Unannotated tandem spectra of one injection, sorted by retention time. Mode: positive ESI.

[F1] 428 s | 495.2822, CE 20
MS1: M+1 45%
strong (>30%): 104.107 184.072
medium (5-30%): 478.330
weak (<5%): 86.097 105.111 155.009 185.076

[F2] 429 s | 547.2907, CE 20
strong (>30%): 104.107 137.045 184.072
medium (5-30%): 544.337 545.345

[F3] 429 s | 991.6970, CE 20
strong (>30%): 496.340
medium (5-30%): 497.342 599.441 989.663

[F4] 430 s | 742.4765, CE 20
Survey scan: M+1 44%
strong (>30%): 496.342 742.477

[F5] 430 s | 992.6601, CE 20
strong (>30%): 496.338 497.345
medium (5-30%): 989.652 990.664

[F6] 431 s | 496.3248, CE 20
strong (>30%): 104.107 184.072
medium (5-30%): 185.075 478.329
weak (<5%): 86.097 105.111 155.009

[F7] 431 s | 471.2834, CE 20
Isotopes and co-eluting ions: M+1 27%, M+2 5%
strong (>30%): 155.010 313.274 393.241
medium (5-30%): 95.086 173.020 239.237 311.257 314.277 391.224 394.245

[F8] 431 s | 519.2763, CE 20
strong (>30%): 104.108 184.072
medium (5-30%): 86.097 98.984 287.237 361.274 504.345
weak (<5%): 173.020 269.225 459.250

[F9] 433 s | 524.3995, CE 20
strong (>30%): 104.107 184.072 522.356
medium (5-30%): 105.111 185.076 506.362
weak (<5%): 86.097 258.110 507.365

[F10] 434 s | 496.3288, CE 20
strong (>30%): 104.107 184.072
medium (5-30%): 185.075 478.330
weak (<5%): 86.097 105.111 155.010 337.274

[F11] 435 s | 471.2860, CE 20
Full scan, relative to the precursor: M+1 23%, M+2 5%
strong (>30%): 155.009 313.274 393.241
medium (5-30%): 98.985 173.020 239.237 311.257 314.279 391.225 394.245

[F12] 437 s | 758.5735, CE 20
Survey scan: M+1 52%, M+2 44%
strong (>30%): 184.072 758.570

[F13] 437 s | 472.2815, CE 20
strong (>30%): 155.009 313.274 393.241
medium (5-30%): 83.086 95.086 98.985 173.018 239.237 314.278 394.244

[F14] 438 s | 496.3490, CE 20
strong (>30%): 104.107 184.072
medium (5-30%): 185.076 478.330
weak (<5%): 86.097 105.111

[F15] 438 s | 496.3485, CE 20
strong (>30%): 104.107 184.072
medium (5-30%): 185.076 478.331
weak (<5%): 86.097 105.110 313.275

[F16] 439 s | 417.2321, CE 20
strong (>30%): 155.008

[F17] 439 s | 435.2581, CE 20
strong (>30%): 155.008 263.236 337.273 339.291 417.240

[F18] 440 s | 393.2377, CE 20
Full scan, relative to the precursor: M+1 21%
strong (>30%): 120.082 155.009

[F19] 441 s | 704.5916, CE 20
strong (>30%): 184.072
medium (5-30%): 185.076 496.340 702.569

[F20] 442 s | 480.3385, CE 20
strong (>30%): 104.107
medium (5-30%): 86.096 184.071 363.285
weak (<5%): 105.110

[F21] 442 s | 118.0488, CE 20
strong (>30%): 118.086

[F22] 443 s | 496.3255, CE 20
strong (>30%): 104.107 184.072
medium (5-30%): 185.075 478.331
weak (<5%): 86.097 105.111 258.109

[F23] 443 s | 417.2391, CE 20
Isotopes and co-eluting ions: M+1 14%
strong (>30%): 155.009

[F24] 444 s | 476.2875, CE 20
strong (>30%): 98.985 173.019 203.179 269.226 287.237 289.251 361.274 363.290 441.241 459.255

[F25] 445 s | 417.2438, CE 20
strong (>30%): 155.010

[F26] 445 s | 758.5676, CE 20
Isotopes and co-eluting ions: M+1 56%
strong (>30%): 184.072 758.571

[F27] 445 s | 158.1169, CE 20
strong (>30%): 158.116

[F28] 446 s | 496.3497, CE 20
strong (>30%): 104.107 184.072
medium (5-30%): 185.076 478.331
weak (<5%): 86.097 105.111 258.110 313.274

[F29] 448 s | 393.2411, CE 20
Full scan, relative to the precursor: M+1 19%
strong (>30%): 155.009

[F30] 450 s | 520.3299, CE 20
strong (>30%): 104.107 184.072
medium (5-30%): 506.362
weak (<5%): 86.096 105.111 185.076 258.110 504.346 518.325

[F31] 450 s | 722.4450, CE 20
strong (>30%): 496.341 705.433

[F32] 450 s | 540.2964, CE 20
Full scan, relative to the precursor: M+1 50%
strong (>30%): 104.107 155.009 184.073 313.274 393.241
medium (5-30%): 394.245

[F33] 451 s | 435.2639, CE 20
strong (>30%): 98.985 155.009 263.237 337.275 339.289 417.240

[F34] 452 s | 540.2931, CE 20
strong (>30%): 104.107 155.010 313.272 393.243
medium (5-30%): 184.071 394.243 538.423

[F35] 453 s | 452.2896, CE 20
strong (>30%): 155.010 263.236 337.275 339.290 417.242 419.257
medium (5-30%): 98.984 173.019 265.253 338.278

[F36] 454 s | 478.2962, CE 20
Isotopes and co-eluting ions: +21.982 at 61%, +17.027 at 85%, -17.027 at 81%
strong (>30%): 104.107 287.237
medium (5-30%): 98.984 173.019 184.072 269.226 289.251 361.274 363.291 441.238

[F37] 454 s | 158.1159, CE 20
strong (>30%): 158.116

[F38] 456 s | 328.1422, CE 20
strong (>30%): 91.055

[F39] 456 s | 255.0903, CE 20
strong (>30%): 84.045 130.049

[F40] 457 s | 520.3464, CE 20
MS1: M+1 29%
strong (>30%): 104.107 184.072
medium (5-30%): 520.341
weak (<5%): 86.097 105.111 185.076 258.110 504.347 506.363 518.322

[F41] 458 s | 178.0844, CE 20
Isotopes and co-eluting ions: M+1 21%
strong (>30%): 178.085
medium (5-30%): 132.044

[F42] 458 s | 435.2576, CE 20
strong (>30%): 155.009 263.237 337.273 339.290 417.239

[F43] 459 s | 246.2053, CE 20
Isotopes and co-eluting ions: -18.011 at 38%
strong (>30%): 146.059 246.207

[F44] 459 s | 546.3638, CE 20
strong (>30%): 104.108 184.072 544.340
medium (5-30%): 487.278

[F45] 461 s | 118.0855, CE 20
strong (>30%): 118.086
medium (5-30%): 72.081

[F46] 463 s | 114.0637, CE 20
strong (>30%): 114.066

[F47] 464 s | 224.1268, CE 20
strong (>30%): 123.044

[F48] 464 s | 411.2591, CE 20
strong (>30%): 155.009 313.274 393.238

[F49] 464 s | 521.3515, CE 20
strong (>30%): 104.107 184.072
medium (5-30%): 506.361
weak (<5%): 86.097 105.111 185.076 504.345

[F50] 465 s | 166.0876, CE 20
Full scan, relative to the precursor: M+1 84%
strong (>30%): 120.081

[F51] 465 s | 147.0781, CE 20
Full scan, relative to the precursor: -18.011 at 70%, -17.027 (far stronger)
strong (>30%): 84.045 130.049

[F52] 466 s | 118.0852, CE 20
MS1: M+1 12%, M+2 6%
strong (>30%): 118.086

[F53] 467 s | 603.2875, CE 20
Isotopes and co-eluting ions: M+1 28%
strong (>30%): 341.306 427.261 603.294

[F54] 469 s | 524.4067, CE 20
strong (>30%): 104.107 184.072 522.357
medium (5-30%): 105.111 185.076 506.360
weak (<5%): 86.097 258.110

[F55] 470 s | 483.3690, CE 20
strong (>30%): 104.107 483.364
medium (5-30%): 105.111 184.073 481.347
weak (<5%): 86.097

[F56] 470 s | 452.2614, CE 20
strong (>30%): 155.010 263.237 337.274 339.290 417.241 419.256
medium (5-30%): 95.086 98.985 173.020 338.279

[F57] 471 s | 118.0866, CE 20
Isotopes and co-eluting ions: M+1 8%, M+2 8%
strong (>30%): 118.087

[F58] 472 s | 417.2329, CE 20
strong (>30%): 155.010

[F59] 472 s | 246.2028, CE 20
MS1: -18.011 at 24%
strong (>30%): 246.206
medium (5-30%): 84.046

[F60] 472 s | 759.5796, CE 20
strong (>30%): 184.072 759.577

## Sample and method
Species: Homo sapiens
MS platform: Bruker Impact II QqTOF
Material: serum
Clinical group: compensated NAFLD-related cirrhosis
Method: HILIC; SeQuant ZIC-pHILIC Column; Bruker Impact II QqTOF
Sample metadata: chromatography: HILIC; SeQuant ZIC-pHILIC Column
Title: Cirrhosis-related metabolomics study
Repository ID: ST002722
